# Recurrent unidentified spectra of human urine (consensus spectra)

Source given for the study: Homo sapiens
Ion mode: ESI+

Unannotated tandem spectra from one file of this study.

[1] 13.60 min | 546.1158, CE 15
strong (>30%): 546.1156
medium (5-30%): 370.0833

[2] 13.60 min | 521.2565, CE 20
strong (>30%): 521.2567
weak (<5%): 345.0938 437.2383 277.0122 103.0244 167.1895 206.8982 500.4645 498.0172 352.2706

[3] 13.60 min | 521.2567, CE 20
strong (>30%): 521.2568
medium (5-30%): 178.2280
weak (<5%): 106.0137 317.0924

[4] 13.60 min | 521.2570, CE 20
strong (>30%): 521.2559
medium (5-30%): 178.2253
weak (<5%): 345.1346 290.2755 206.1962 259.8093 349.9671 87.1044 217.1594 223.9257 226.1284 132.1459 478.8021 478.7689 65.8984 113.0960

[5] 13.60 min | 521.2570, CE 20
strong (>30%): 521.2570
weak (<5%): 345.1927 114.0661 344.0028 475.4154 426.4467 450.8193 110.8829 74.0887 72.9015 57.9022 219.9086

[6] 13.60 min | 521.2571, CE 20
strong (>30%): 521.2563
weak (<5%): 345.1915 437.2375 242.8407 213.8904 73.9593 87.0865 240.7939 390.9337 458.9289 129.0904 56.9364 301.9532 221.9775 131.1444 287.2563 231.1061

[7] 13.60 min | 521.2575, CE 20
strong (>30%): 521.2567
weak (<5%): 345.1920 154.1842 384.6651 73.9058 298.6879 176.7844 122.1283 201.8804 389.8136 166.9546 136.8984 224.9821 207.9322

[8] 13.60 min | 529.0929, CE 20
strong (>30%): 276.0413
medium (5-30%): 114.0660 446.1931 353.0676
weak (<5%): 488.5957 379.2537 89.1181 335.0565 221.9362 143.8201 403.1291 455.2705 267.8468 339.8609 476.5161 508.9002 410.8211 159.0818 75.9624 441.8901 129.9976 436.4150 435.9311 493.2238 130.8443 153.8129 224.1427 74.8783

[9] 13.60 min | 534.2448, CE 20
strong (>30%): 534.2451
weak (<5%): 375.0838 240.9319 262.8165 249.0033 499.7222

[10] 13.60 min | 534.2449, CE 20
strong (>30%): 534.2444
weak (<5%): 156.0767 325.9709 477.4709 114.0656 490.2515 498.2975 488.2386 51.0277 271.2111 411.9737 118.0895 112.8904 74.9323 52.9096 108.1075 227.9248 144.9379 109.8456

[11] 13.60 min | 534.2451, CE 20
strong (>30%): 534.2445
medium (5-30%): 261.1120 156.0764
weak (<5%): 178.2281 358.1283 504.6590 50.9536 281.9045 55.9275 382.7471

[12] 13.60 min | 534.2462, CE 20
strong (>30%): 534.2454
weak (<5%): 375.1877 513.4675 510.9159 146.8234 202.8359 182.8440 242.0886 106.0019 277.9800 343.3130 61.0558

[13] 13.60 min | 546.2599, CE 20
strong (>30%): 318.1483
medium (5-30%): 169.0973
weak (<5%): 318.1267 201.1227 68.9472 424.3408 416.9919 319.2452 107.1246 384.3399 521.8854 397.2101 515.2915 497.3065 122.1593 110.1425 420.4137 263.1411 284.0418

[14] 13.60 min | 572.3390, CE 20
strong (>30%): 114.0664
weak (<5%): 133.0859 434.9137 397.1269 231.9081 459.2780 296.2068 273.3338 382.9017 168.8056 506.5247 385.4580

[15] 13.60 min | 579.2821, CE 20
strong (>30%): 347.1352 460.2188 579.2783 303.1452
medium (5-30%): 432.2252 416.2291 561.2655 319.1402 110.0714 445.1165 282.0769
weak (<5%): 114.0662 357.0650 535.2888 291.7230 237.2375 539.5117 296.2026 198.7894 230.2512 547.4719 515.0222 278.7971 528.6182 354.0975 89.1151

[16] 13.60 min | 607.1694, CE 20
strong (>30%): 459.1324 501.1432 579.1745 477.1436 607.1699 213.1237 395.2657
medium (5-30%): 597.1840 296.1969 519.1546 178.2251 367.2704 445.1529 441.1244 473.1460 561.1658 492.3177 403.1423 348.8511
weak (<5%): 463.1633 318.3642 491.1607 509.6230 379.2943 230.7700 598.3254 495.2620 396.0621 594.6907 434.9324 248.8941 393.3213 124.9487 489.6650 459.0952 500.1565

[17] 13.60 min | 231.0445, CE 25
strong (>30%): 208.0287 226.0392
medium (5-30%): 190.0180
weak (<5%): 207.9909 197.0126 180.9797

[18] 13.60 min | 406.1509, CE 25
strong (>30%): 230.1182
medium (5-30%): 406.1493

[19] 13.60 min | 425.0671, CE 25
strong (>30%): 350.0344 248.0237
medium (5-30%): 266.0342 305.0451 368.0449 425.0662 249.1108 230.0133 252.0183
weak (<5%): 121.0288 249.0746 384.9582 270.0291 323.0560

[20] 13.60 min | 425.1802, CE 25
strong (>30%): 249.1466 249.1104
medium (5-30%): 425.1789 232.1084 206.1289 230.1287 249.0757 172.0606 189.1017 231.1019 360.9501 175.0866
weak (<5%): 141.9199 248.1864 372.1185 83.0280 317.1123 202.1644 80.9957 198.1792 135.9357 284.1399 392.0429 144.8682 272.2733 98.9698 58.9316 105.1176 194.7812

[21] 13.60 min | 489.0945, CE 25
strong (>30%): 429.0616 252.0186 372.0399 354.0296
medium (5-30%): 309.0404 270.0288 234.0082 269.9924 386.9651 291.0293 121.0285 332.0264 331.0259 399.0499 328.0501 310.0387
weak (<5%): 368.9529 390.0485 215.9976 327.0497 368.9779 391.0367 294.0400 429.0274 271.9869 311.9545 251.9801 179.8631 188.8195 240.0257 406.9340 445.0136 303.0117 248.0903 389.6720 380.1703

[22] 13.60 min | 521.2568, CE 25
strong (>30%): 521.2570
weak (<5%): 393.0163 282.1016 475.8198 413.9207 134.0995 186.0795 316.8977 67.0966 231.0104 289.7088 312.0818 179.9773 394.7735 493.1637 361.4055 211.8807 267.2950 293.9530 397.9057

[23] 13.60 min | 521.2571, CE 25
strong (>30%): 521.2563
weak (<5%): 327.1224 436.9126 114.0659 167.0504 348.7816 465.5529 113.1524 138.9734 127.8577 197.0466 320.3457 395.0039 50.9721

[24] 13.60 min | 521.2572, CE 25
strong (>30%): 521.2563
weak (<5%): 345.0833 461.2162 70.0656 136.0759 85.1185 135.0444 192.1270 383.9547 514.3514 193.0489 124.9487

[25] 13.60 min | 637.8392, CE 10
strong (>30%): 637.8383
medium (5-30%): 133.0609 246.1450 571.8120 572.3138
weak (<5%): 444.2455 345.2130 313.1505 515.2719 337.8632 513.5825 578.7794 492.5862 195.8721 247.1483 86.0963 551.6339 518.1178 406.2924 120.9358 167.9334

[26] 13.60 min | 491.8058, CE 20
strong (>30%): 185.1644 213.1594 327.2024 313.2246 72.0803
medium (5-30%): 312.2166 86.0960 362.1991 228.1338 200.1390 486.3029 385.7299 186.1680 133.0854 328.2061 314.2291 440.2876 412.2920 87.0546 214.1628 89.0591
weak (<5%): 491.8071 330.2280 315.1217 316.1181 384.2247 285.1549 386.2305 315.0847 276.1660

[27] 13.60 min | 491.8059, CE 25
strong (>30%): 185.1644 72.0803 313.2242 213.1594 327.2023 86.0960
medium (5-30%): 200.1390 228.1339 312.2165 362.1991 486.3043 186.1680 314.2296 89.0590 133.0854 316.1172 87.0546 315.0851
weak (<5%): 328.2052 412.2930 216.1228 211.1078 183.1125 315.1209 487.3064 341.2188 178.2284

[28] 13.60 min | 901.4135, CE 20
strong (>30%): 274.0923
medium (5-30%): 292.1029 204.0866 197.0449 186.0757 275.0963 178.2149 581.6162 256.0813 366.1387 391.7745 309.8792 480.0358 816.8345 608.7035 141.1002 550.1043 876.3192 379.8467 666.8917 366.9537
weak (<5%): 52.9746 383.9601 633.2654 117.9389 86.9209

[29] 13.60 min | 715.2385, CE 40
strong (>30%): 517.2240 323.1086 319.0746 539.2056
medium (5-30%): 287.1472 279.0819 275.0482 715.2386 363.1007 367.1335 495.1804 559.2349 283.1139 331.1734 407.1277 239.0874 451.1553 243.1208 562.4818
weak (<5%): 292.8992 455.1871 417.6560 499.2120 123.8826 220.7916 437.8255 98.1219 306.1893 703.5999 218.2768 156.9132 601.0082 71.9029 346.9686 308.7167 67.9704

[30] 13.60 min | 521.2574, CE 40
strong (>30%): 521.2570
medium (5-30%): 178.2283
weak (<5%): 136.0754 128.9046 114.0661 231.7433 287.0029 505.6955 320.1342 290.3053 177.0555 141.8624 247.2387 228.2789 94.9269 67.0228

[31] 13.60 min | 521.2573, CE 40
strong (>30%): 521.2561
weak (<5%): 163.8892 87.0489 72.8903 463.9576 196.1631 383.0497 471.2578 377.0446 188.1256 192.0301 175.1760 57.0002 214.8151 75.9393 89.9312

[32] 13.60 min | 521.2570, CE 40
strong (>30%): 521.2565
weak (<5%): 114.0659 140.0161 305.8631 309.0809 89.0614 322.7610 57.8929 197.0885 136.0764 371.2359 149.9901 192.2301 54.9720 201.9556

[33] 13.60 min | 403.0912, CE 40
strong (>30%): 245.0695 227.0589
medium (5-30%): 263.0800 209.1073 209.0485
weak (<5%): 171.0326 268.0851 187.0023 149.0957 271.0865 199.0634 85.0284 327.1704 61.8946 287.8581 245.9764 370.1075 179.0316 59.0233 51.9449

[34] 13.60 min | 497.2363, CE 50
strong (>30%): 233.0697 163.0280 207.0543 189.0434 277.0964
medium (5-30%): 251.0800 145.0172 119.0013 321.1212 356.0714 181.0390 409.1752 259.0856 365.1497 482.1783 301.8144 56.9649 326.9663 238.9865 296.9571 130.0621
weak (<5%): 209.2551 59.0533

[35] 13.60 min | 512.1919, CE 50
strong (>30%): 263.0572 249.0415 293.0677 248.0335 205.0152
medium (5-30%): 222.0178 337.0940 381.1200 204.0074 219.0310 178.9996 336.0863 192.0073 292.0598 173.9969 160.9889 275.0570 307.0832 351.1097 177.9916 143.9861 231.0309 319.0835 425.1466 264.0598
weak (<5%): 116.9625 218.0231 382.1242

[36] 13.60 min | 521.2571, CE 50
strong (>30%): 521.2569
weak (<5%): 70.0652 149.0961 418.7493 144.0436 275.2266 383.8833 59.0289 196.8621 217.7492 514.9280 199.7690 154.9821 70.8840 375.2846 445.8625 297.9173 64.9223 84.0809 69.9980 507.9810 287.6923 95.0493

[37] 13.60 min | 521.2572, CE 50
strong (>30%): 521.2573
medium (5-30%): 178.2282 173.1601 211.9490 157.0898 373.3130 475.8215 265.0847 215.0875 160.9595
weak (<5%): 201.9447

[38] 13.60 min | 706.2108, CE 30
strong (>30%): 530.1789
medium (5-30%): 178.2265 529.1783 131.0832 88.9071 577.1306 509.3869 314.9670 126.0365 305.3398 335.7854 592.1927

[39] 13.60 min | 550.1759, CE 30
strong (>30%): 181.0860
medium (5-30%): 141.0182
weak (<5%): 122.0272 178.2140 114.0665 465.8527 159.0286 65.9436 405.0381 267.1421 519.3819 500.6111 147.1597 198.9754 490.5860 384.9163 117.1247 102.8773 377.8907 246.0881 356.8668 137.9665 241.3027

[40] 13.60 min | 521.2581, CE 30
strong (>30%): 521.2566
weak (<5%): 345.1320 346.3147 254.7528 443.9776 287.9539 331.8382 392.9382 253.8857 219.2235 72.9803 345.0594
